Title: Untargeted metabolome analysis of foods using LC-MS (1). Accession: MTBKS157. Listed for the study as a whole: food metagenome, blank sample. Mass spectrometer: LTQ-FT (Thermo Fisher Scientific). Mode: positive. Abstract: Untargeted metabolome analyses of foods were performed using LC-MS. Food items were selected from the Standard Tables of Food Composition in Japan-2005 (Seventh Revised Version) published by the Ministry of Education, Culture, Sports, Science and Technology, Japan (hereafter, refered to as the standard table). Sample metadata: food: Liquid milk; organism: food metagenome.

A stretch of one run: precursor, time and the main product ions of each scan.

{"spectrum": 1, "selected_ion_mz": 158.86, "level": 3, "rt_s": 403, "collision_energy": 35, "ms2": [[82.9217, 7], [96.8454, 100], [114.8638, 22]]}

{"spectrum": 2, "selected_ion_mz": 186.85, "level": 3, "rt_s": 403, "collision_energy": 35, "ms2": [[96.9190, 12], [114.8462, 43], [124.9720, 45], [142.9620, 51], [145.8143, 100]]}

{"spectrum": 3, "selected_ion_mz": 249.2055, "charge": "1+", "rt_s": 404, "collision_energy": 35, "ms2": [[114.8374, 15], [116.9068, 11], [135.0798, 2], [172.9233, 100], [174.9823, 4], [193.0527, 2], [203.0732, 5], [209.0061, 2], [230.9827, 7]]}

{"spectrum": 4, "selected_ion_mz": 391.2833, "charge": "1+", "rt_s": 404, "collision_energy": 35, "ms2": [[148.9915, 100], [150.0862, 40], [166.9128, 67], [260.8512, 10], [279.0407, 32], [279.9012, 62], [373.9244, 24]]}

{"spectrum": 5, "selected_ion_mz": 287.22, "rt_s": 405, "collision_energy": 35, "ms2": [[124.9549, 9], [170.9830, 6], [174.9400, 7], [180.9874, 19], [183.1015, 20], [199.1547, 46], [200.0617, 15], [224.9998, 34], [244.8512, 30], [245.8926, 100], [246.9437, 35], [269.1599, 59]]}

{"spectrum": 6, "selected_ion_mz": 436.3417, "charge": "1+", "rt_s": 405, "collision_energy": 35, "ms2": [[259.9174, 6], [278.7151, 4], [344.9236, 7], [391.1537, 100], [396.9777, 11], [400.9346, 7], [428.3940, 6]]}

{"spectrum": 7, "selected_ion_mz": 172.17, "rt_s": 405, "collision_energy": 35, "ms2": [[56.0688, 34], [90.0123, 43], [111.8842, 9], [113.0858, 38], [125.8664, 87], [131.8292, 13], [154.0750, 100]]}

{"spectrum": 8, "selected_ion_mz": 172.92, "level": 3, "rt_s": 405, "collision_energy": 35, "ms2": [[74.3922, 95], [114.7839, 81], [116.9987, 100]]}

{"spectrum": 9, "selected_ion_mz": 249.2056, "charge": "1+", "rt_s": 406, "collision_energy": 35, "ms2": [[114.8785, 26], [116.8557, 13], [172.9163, 100], [175.9875, 5], [203.0047, 7], [208.0165, 3], [218.9292, 3], [230.8907, 15]]}

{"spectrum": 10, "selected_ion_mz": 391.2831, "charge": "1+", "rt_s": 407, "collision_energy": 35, "ms2": [[148.9894, 100], [150.1372, 20], [278.9818, 69], [279.9377, 49], [334.3222, 5]]}

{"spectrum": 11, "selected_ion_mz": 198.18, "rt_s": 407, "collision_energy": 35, "ms2": [[68.9854, 15], [79.0785, 24], [81.0330, 17], [82.9787, 57], [85.9557, 13], [94.9673, 25], [97.0421, 51], [99.9799, 10], [106.8790, 21], [111.0618, 23], [113.1012, 10], [113.8955, 15], [121.0441, 38], [124.9490, 27], [127.0361, 7], [128.0020, 20], [154.9113, 7], [157.0072, 100], [163.0459, 12], [170.0691, 6], [180.0213, 65], [180.9588, 15]]}

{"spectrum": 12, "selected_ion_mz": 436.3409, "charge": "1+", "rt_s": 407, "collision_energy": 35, "ms2": [[279.0917, 2], [280.0157, 4], [390.8244, 100], [391.4405, 50], [418.0327, 7]]}
